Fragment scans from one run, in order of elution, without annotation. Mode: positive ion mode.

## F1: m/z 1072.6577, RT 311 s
high, 25-60%:
1070.921; 846.703; 790.763; 730.658; 619.197; 590.113; 532.090; 523.295; 503.075; 474.108; 465.297; 444.829; 415.842; 407.205; 357.909; 349.198; 328.869; 299.734; 291.321; 270.851
top, 60-100%:
1069.878; 233.097

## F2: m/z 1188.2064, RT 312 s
mid, 5-25%:
1138.875; 1080.965; 1022.963; 906.923; 848.816; 846.602; 730.527; 706.220; 676.833; 672.632; 647.971; 614.615; 598.742; 541.357; 540.332; 465.281; 407.355; 357.674; 349.174; 328.691
high, 25-60%:
561.145
top, 60-100%:
1185.893

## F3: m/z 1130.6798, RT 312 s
high, 25-60%:
1128.891; 848.850; 790.663; 730.594; 706.084; 676.812; 619.040; 590.005; 532.103; 503.033; 474.135; 465.281; 445.146; 415.784; 407.121; 386.815; 357.980; 349.223; 299.718; 291.112; 233.148
top, 60-100%:
1127.934

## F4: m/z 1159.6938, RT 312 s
high, 25-60%:
906.757; 846.669; 763.997; 735.609; 732.598; 730.770; 705.851; 556.412; 540.610; 532.004; 328.758
top, 60-100%:
909.067; 848.819; 656.610; 618.890; 589.991; 465.301; 445.017; 415.988; 349.383; 320.012; 291.264

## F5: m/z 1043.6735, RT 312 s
high, 25-60%:
732.683; 730.677; 672.512; 648.180; 502.945; 474.056; 465.264; 416.175; 386.787; 270.720
top, 60-100%:
764.173; 677.086; 618.993; 590.104; 560.991; 532.037; 445.041; 407.287; 349.221; 328.781; 291.135; 233.176

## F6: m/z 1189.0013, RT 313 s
mid, 5-25%:
1022.817; 964.806; 906.867; 851.110; 790.762; 788.622; 732.675; 674.695; 672.598; 619.067; 614.523; 465.156; 407.397; 386.862; 357.712; 328.766; 299.783
high, 25-60%:
1187.001; 532.230; 474.028; 291.193
top, 60-100%:
1185.977

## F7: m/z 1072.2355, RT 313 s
mid, 5-25%:
790.676; 730.640; 415.677; 386.816
high, 25-60%:
851.106; 792.971; 734.964; 647.871; 619.578; 589.834; 560.790; 532.286; 523.248; 474.099; 465.370; 444.725; 407.171; 357.782; 349.184; 291.230
top, 60-100%:
1069.882; 233.180

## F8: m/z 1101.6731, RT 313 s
high, 25-60%:
906.766; 848.687; 732.747; 730.668; 706.124; 672.612; 619.026; 502.912; 473.964; 465.232; 445.046; 407.197; 386.794; 357.715; 349.059; 291.332; 270.761
top, 60-100%:
648.098; 590.079; 561.111; 328.731; 233.230

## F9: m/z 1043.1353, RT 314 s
high, 25-60%:
793.140; 788.709; 764.178; 735.182; 730.586; 706.080; 672.612; 619.085; 590.143; 474.220; 415.773; 407.308; 357.772; 299.806; 262.149; 241.813
top, 60-100%:
531.956; 465.276; 386.852; 349.038; 291.065; 233.169

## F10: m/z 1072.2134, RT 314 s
high, 25-60%:
962.824; 848.756; 822.470; 735.203; 730.575; 706.278; 676.992; 648.195; 619.136; 614.599; 561.154; 502.963; 444.780; 407.307; 386.935; 299.903; 299.012; 291.210
top, 60-100%:
1069.932; 532.218; 349.306; 233.032

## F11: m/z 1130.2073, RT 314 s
mid, 5-25%:
906.552; 846.871; 503.145
high, 25-60%:
790.758; 735.034; 732.597; 730.746; 676.940; 648.010; 590.099; 561.172; 482.480; 473.810; 465.320; 445.111; 407.160; 357.780; 349.287; 329.013; 291.142; 233.172
top, 60-100%:
1127.782

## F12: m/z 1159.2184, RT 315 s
high, 25-60%:
1022.505; 906.769; 850.957; 672.575; 618.863; 589.761; 558.506; 465.465; 415.697; 349.350; 262.004; 233.255
top, 60-100%:
964.746; 848.653; 793.239; 790.723; 788.623; 735.116; 483.295; 386.774; 357.835; 291.078

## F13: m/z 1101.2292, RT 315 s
high, 25-60%:
904.846; 848.810; 846.684; 788.659; 732.755; 714.568; 677.440; 616.585; 589.804; 560.805; 502.981; 444.815; 386.823; 357.830; 349.260
top, 60-100%:
790.766; 474.169; 465.163; 416.099; 407.268; 291.184; 233.293

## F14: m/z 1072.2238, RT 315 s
high, 25-60%:
906.874; 793.028; 790.729; 764.078; 706.470; 647.805; 590.260; 561.467; 532.063; 523.244; 502.888; 465.422; 445.010; 415.955; 328.728; 299.750; 291.097; 270.703; 241.794
top, 60-100%:
1069.820; 407.127; 233.220

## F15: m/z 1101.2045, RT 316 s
high, 25-60%:
1063.528; 880.321; 790.625; 705.784; 677.270; 674.820; 672.451; 616.619; 614.450; 540.438; 407.421; 299.876
top, 60-100%:
648.076; 590.104; 502.876; 465.363; 445.055; 415.876; 386.703; 357.734; 291.180; 233.243

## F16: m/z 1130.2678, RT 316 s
mid, 5-25%:
964.821; 880.250; 848.843; 772.769; 730.716; 648.578; 415.724
high, 25-60%:
788.674; 705.911; 672.687; 598.619; 502.841; 473.828; 465.314; 444.830; 407.222; 386.678; 349.372; 328.662; 291.093; 233.222
top, 60-100%:
1127.981

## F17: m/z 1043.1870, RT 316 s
high, 25-60%:
904.810; 846.764; 764.109; 732.722; 730.614; 706.209; 648.144; 619.001; 616.615; 614.623; 590.169; 560.886; 531.994; 502.808; 473.805; 465.275; 415.728; 407.331; 290.787
top, 60-100%:
387.057; 349.164; 233.179

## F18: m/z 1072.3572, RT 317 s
high, 25-60%:
793.528; 764.384; 735.121; 732.574; 730.697; 619.218; 590.107; 531.853; 523.263; 503.043; 473.981; 465.235; 444.972; 407.078; 386.736; 357.659; 349.273; 291.119; 270.713; 262.029; 233.219
top, 60-100%:
1069.900

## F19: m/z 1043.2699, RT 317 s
high, 25-60%:
793.068; 788.709; 764.112; 735.121; 619.234; 590.261; 556.513; 531.953; 474.078; 445.013; 386.909; 357.679; 349.213; 329.005; 270.737
top, 60-100%:
677.158; 561.071; 503.095; 465.101; 407.240; 291.118; 233.165

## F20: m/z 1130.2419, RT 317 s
mid, 5-25%:
906.847; 730.750; 672.731; 618.976; 614.639
high, 25-60%:
848.662; 846.802; 788.703; 677.455; 590.178; 561.127; 474.127; 465.112; 444.948; 416.043; 407.068; 349.186; 328.714; 291.083; 270.746; 233.124
top, 60-100%:
1127.830

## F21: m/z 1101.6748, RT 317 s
high, 25-60%:
965.880; 906.711; 790.595; 788.791; 672.572; 647.914; 619.674; 614.420; 598.992; 532.015; 482.436; 465.497; 386.755
top, 60-100%:
730.608; 706.075; 676.816; 473.799; 444.831; 416.085; 407.415; 349.228; 233.140

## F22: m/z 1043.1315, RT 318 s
high, 25-60%:
1022.874; 793.585; 735.130; 674.614; 672.485; 648.525; 616.731; 590.099; 561.107; 532.241; 473.876; 445.004; 386.753; 357.938; 270.832; 262.258
top, 60-100%:
465.237; 415.927; 407.102; 349.200; 291.136; 233.176

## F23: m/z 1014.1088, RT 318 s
high, 25-60%:
788.576; 764.141; 677.028; 619.273; 590.145; 560.988; 503.051; 474.025; 444.833; 386.917; 241.733
top, 60-100%:
1011.810; 648.162; 532.026; 415.955; 407.231; 357.832; 349.147; 328.739; 299.787; 291.168; 233.279

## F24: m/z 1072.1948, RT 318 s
high, 25-60%:
906.745; 735.096; 732.696; 674.648; 656.684; 648.119; 618.947; 614.535; 590.220; 561.062; 532.016; 482.461; 444.718; 386.844; 349.190; 328.681; 262.118
top, 60-100%:
1069.866; 474.014; 407.220; 291.131; 233.222

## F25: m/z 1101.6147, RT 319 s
high, 25-60%:
966.916; 904.699; 790.706; 732.639; 677.294; 672.565; 648.103; 619.071; 598.601; 531.939; 523.345; 502.922; 474.016; 424.387; 415.876; 407.148; 291.356; 241.861
top, 60-100%:
590.032; 357.678; 299.676; 233.193

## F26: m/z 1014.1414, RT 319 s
high, 25-60%:
730.587; 705.912; 677.329; 590.216; 560.959; 532.124; 523.125; 473.833; 465.216; 444.960; 386.729; 349.123; 328.767; 299.737; 291.058; 270.784
top, 60-100%:
1011.780; 619.135; 503.115; 415.873; 407.175; 233.117

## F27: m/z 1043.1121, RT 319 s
high, 25-60%:
906.785; 848.627; 846.656; 764.828; 672.443; 647.891; 618.815; 589.920; 560.863; 531.759; 523.447; 502.827; 474.007; 465.292; 415.943; 407.198; 386.673; 349.146; 262.041
top, 60-100%:
328.747; 291.184; 233.194

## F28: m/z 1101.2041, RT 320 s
high, 25-60%:
906.845; 904.686; 851.475; 848.819; 735.181; 732.648; 730.670; 706.243; 523.359; 503.542; 474.043; 444.765; 407.321; 299.869; 291.328
top, 60-100%:
561.124; 465.352; 415.885; 357.723; 349.269; 328.870; 233.176

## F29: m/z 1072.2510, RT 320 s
high, 25-60%:
848.680; 788.618; 735.080; 732.788; 730.711; 672.598; 648.254; 590.112; 560.938; 531.751; 523.389; 503.661; 502.734; 473.996; 465.260; 444.968; 415.821; 407.419; 349.235
top, 60-100%:
1069.943; 291.254; 233.229

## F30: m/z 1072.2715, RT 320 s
high, 25-60%:
793.171; 790.697; 764.103; 714.617; 672.590; 648.115; 619.158; 614.597; 590.016; 561.001; 531.940; 474.059
top, 60-100%:
1069.950; 503.004; 465.416; 407.182; 386.840; 349.058; 328.684; 291.148; 270.743; 233.185

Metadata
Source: Natrarchaeobius haloalkaliphilus
MS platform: LTQ XL
Preparation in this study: Freeze-dried biomass extracted by modified Bligh-Dyer, redissolved in hexane:isopropanol:water, analysed by normal-phase HPLC-ion trap MS (LTQ XL).
Material: archaeal biomass lipid extract
Setting: hypersaline lake isolate
Title: Lipidome of archaea From Hypersaline Lakes2
Tags: amylolytic natronoarchaea, sulfur-respiring haloarchaea, hypersaline lakes, lipids, archaea
MassIVE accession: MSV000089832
